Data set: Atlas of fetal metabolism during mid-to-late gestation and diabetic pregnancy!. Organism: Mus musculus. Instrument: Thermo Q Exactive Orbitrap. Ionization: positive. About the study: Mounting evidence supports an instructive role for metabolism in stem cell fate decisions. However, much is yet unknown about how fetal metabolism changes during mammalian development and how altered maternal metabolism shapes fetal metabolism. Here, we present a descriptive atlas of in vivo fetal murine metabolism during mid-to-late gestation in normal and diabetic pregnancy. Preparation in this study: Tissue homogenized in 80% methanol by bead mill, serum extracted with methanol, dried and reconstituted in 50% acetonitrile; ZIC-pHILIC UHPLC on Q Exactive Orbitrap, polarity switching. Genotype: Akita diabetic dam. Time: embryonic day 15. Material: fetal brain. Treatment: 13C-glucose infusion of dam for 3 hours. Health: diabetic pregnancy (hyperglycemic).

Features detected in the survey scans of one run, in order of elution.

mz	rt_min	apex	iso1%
727.8180	18.22	3.5e4	-
842.8008	18.22	3.4e4	-
590.8541	18.22	3.3e4	-
747.8273	18.22	3.2e4	-
685.8271	18.22	3.1e4	-
592.8266	18.22	3.0e4	-
508.8451	18.22	2.8e4	-
822.7912	18.22	2.7e4	-
789.8186	18.22	2.6e4	-
853.7914	18.22	2.5e4	-
643.8362	18.22	2.5e4	-
811.8002	18.22	2.5e4	-
906.7736	18.22	2.4e4	-
601.8451	18.22	2.4e4	-
698.7914	18.22	2.1e4	-
895.7822	18.22	2.1e4	-
486.8373	18.22	1.9e4	-
831.8099	18.22	1.9e4	-
862.8103	18.22	1.9e4	-
873.8010	18.22	1.8e4	-
696.8175	18.22	1.6e4	-
212.0328	18.22	1.6e4	-
358.8916	18.22	1.5e4	-
946.7934	18.22	1.5e4	-
559.8542	18.22	1.4e4	-
915.7928	18.22	1.4e4	-
979.7651	18.22	1.3e4	-
612.8359	18.22	1.3e4	-
864.7823	18.22	1.2e4	-
780.8001	18.22	1.2e4	-
990.7557	18.22	1.2e4	-
843.3021	18.22	1.1e4	-
948.7636	18.22	1.1e4	-
759.3202	18.22	9.6e3	77
928.7543	18.22	8.9e3	-
706.3375	18.22	8.8e3	-
801.3122	18.22	8.6e3	119
957.7834	18.22	8.5e3	-
528.8534	18.22	8.4e3	-
717.3289	18.22	8.4e3	140
623.8269	18.22	8.3e3	-
118.0056	18.22	8.0e3	-
658.7711	18.22	7.8e3	-
844.7709	18.22	7.2e3	-
833.7820	18.22	7.2e3	-
728.3185	18.22	6.8e3	-
749.7987	18.22	6.5e3	-
562.8148	18.22	6.4e3	-
539.8445	18.22	6.0e3	-
220.1771	18.22	4.7e3	-
274.9351	18.28	1.7e5	-
358.9171	18.28	1.1e5	-
610.8634	18.28	6.4e4	-
212.9351	18.28	5.8e4	-
252.9275	18.28	5.4e4	-
778.8274	18.28	3.7e4	-
676.8091	18.28	3.4e4	-
926.7831	18.28	3.0e4	-
128.9141	18.28	3.0e4	-
769.8090	18.28	2.9e4	-
105.0424	18.28	2.7e4	-
208.9380	18.28	2.5e4	-
552.8087	18.28	2.3e4	-
614.8102	18.28	2.2e4	-
228.9503	18.28	2.2e4	-
937.7742	18.28	2.0e4	-
216.0658	18.28	1.9e4	-
147.9977	18.28	1.8e4	-
184.9609	18.28	1.7e4	-
530.8294	18.28	1.6e4	-
128.9481	18.28	1.3e4	-
760.7908	18.28	1.3e4	-
168.8871	18.28	1.3e4	-
128.9935	18.28	1.2e4	-
636.7918	18.28	1.2e4	-
405.1982	18.28	1.2e4	-
675.3378	18.28	1.1e4	-
782.7742	18.28	1.1e4	-
168.9380	18.28	9.4e3	-
165.0117	18.28	8.7e3	-
812.3009	18.28	7.9e3	-
633.3471	18.28	7.8e3	-
106.9717	18.34	2.0e5	-
140.9711	18.34	5.7e4	-
808.7958	18.34	1.4e4	-
934.7690	18.34	1.4e4	-
257.0986	18.34	1.3e4	-
104.0084	18.34	6.5e3	-
212.1745	18.39	4.3e4	-
128.9915	18.39	3.3e4	-
682.8228	18.39	2.0e4	-
640.8316	18.39	1.8e4	-
724.8136	18.39	1.6e4	-
766.8046	18.39	1.6e4	-
713.8226	18.39	1.5e4	-
143.9844	18.39	1.5e4	-
169.0027	18.39	1.5e4	-
850.7874	18.39	1.4e4	-
892.7782	18.39	1.3e4	-
861.7780	18.39	1.2e4	-
777.7949	18.39	1.1e4	-
671.8316	18.39	1.1e4	-
693.8133	18.39	1.1e4	-
598.8402	18.39	1.0e4	-
819.7858	18.39	1.0e4	-
755.8137	18.39	1.0e4	-
735.8040	18.39	9.5e3	-
118.1203	18.39	9.3e3	-
128.9385	18.39	8.9e3	-
903.7689	18.39	7.9e3	-
797.8045	18.39	7.1e3	-
732.8007	18.45	3.0e4	-
564.8370	18.45	3.0e4	-
648.8188	18.45	2.8e4	-
502.8367	18.45	2.2e4	-
396.8468	18.45	2.1e4	-
816.7827	18.45	2.1e4	-
480.8551	18.45	1.9e4	-
900.7649	18.45	1.8e4	-
586.8185	18.45	1.8e4	-
626.8371	18.45	1.7e4	-
710.8183	18.45	1.7e4	-
462.8184	18.45	1.5e4	-
824.7677	18.45	7.9e3	-
250.8908	18.51	1.6e5	-
312.8908	18.51	8.9e4	-
290.8830	18.51	7.3e4	-
334.8725	18.51	6.8e4	-
396.8728	18.51	5.1e4	-
542.8550	18.51	4.8e4	-
356.8543	18.51	3.7e4	-
290.9090	18.51	3.6e4	-
374.8909	18.51	2.8e4	-
186.9176	18.51	2.3e4	-
418.8550	18.51	2.3e4	-
268.9012	18.51	1.8e4	-
84.9116	18.51	1.7e4	-
224.9117	18.51	1.2e4	-
266.8646	18.57	1.3e5	-
79.0217	18.57	1.3e5	-
328.8647	18.57	6.9e4	-
350.8466	18.57	5.1e4	-
306.8569	18.57	4.7e4	-
558.8291	18.57	3.7e4	-
228.9091	18.57	3.6e4	-
412.8467	18.57	3.6e4	-
390.8647	18.57	1.7e4	-
222.9166	18.57	1.3e4	-
308.8806	18.57	9.6e3	-
86.9090	18.57	7.2e3	-
228.0059	18.57	7.1e3	-
202.8914	18.62	4.8e4	-
306.8829	18.62	4.6e4	-
244.8828	18.62	4.2e4	-
366.8206	18.62	3.8e4	-
322.8310	18.62	3.5e4	-
428.8207	18.62	3.4e4	-
574.8029	18.62	3.2e4	-
156.9451	18.62	2.1e4	-
272.0320	18.62	1.9e4	-
490.8210	18.62	1.7e4	-
144.8805	18.62	1.7e4	-
144.9084	18.62	1.1e4	-
178.9022	18.62	9.9e3	-
136.9459	18.62	8.9e3	-
122.9454	18.68	1.5e5	-
282.8386	18.68	1.4e5	-
344.8387	18.68	8.3e4	-
80.9542	18.68	4.3e4	-
590.7769	18.68	3.9e4	-
212.1778	18.68	3.7e4	-
284.8367	18.68	3.2e4	-
628.7322	18.68	2.7e4	-
506.7951	18.68	2.6e4	-
728.6880	18.68	2.5e4	-
406.8390	18.68	2.4e4	-
928.5994	18.68	1.5e4	-
346.8367	18.68	1.5e4	-
828.6430	18.68	1.4e4	-
690.7318	18.68	1.3e4	-
384.7923	18.68	1.2e4	-
244.9243	18.68	6.9e3	-
606.7509	18.74	5.0e4	-
444.7947	18.74	4.7e4	-
382.7945	18.74	3.8e4	-
644.7069	18.74	3.8e4	-
544.7512	18.74	2.3e4	-
160.8940	18.74	2.0e4	-
844.6181	18.74	1.9e4	-
706.7063	18.74	1.9e4	-
608.7491	18.74	1.7e4	-
646.7048	18.74	1.5e4	-
124.9435	18.74	1.1e4	-
725.6831	18.74	8.5e3	-
546.7486	18.74	8.1e3	-
508.7927	18.74	6.6e3	-
160.8462	18.80	3.4e4	-
338.8050	18.80	2.6e4	-
153.9574	18.80	2.5e4	-
222.9012	18.80	2.1e4	-
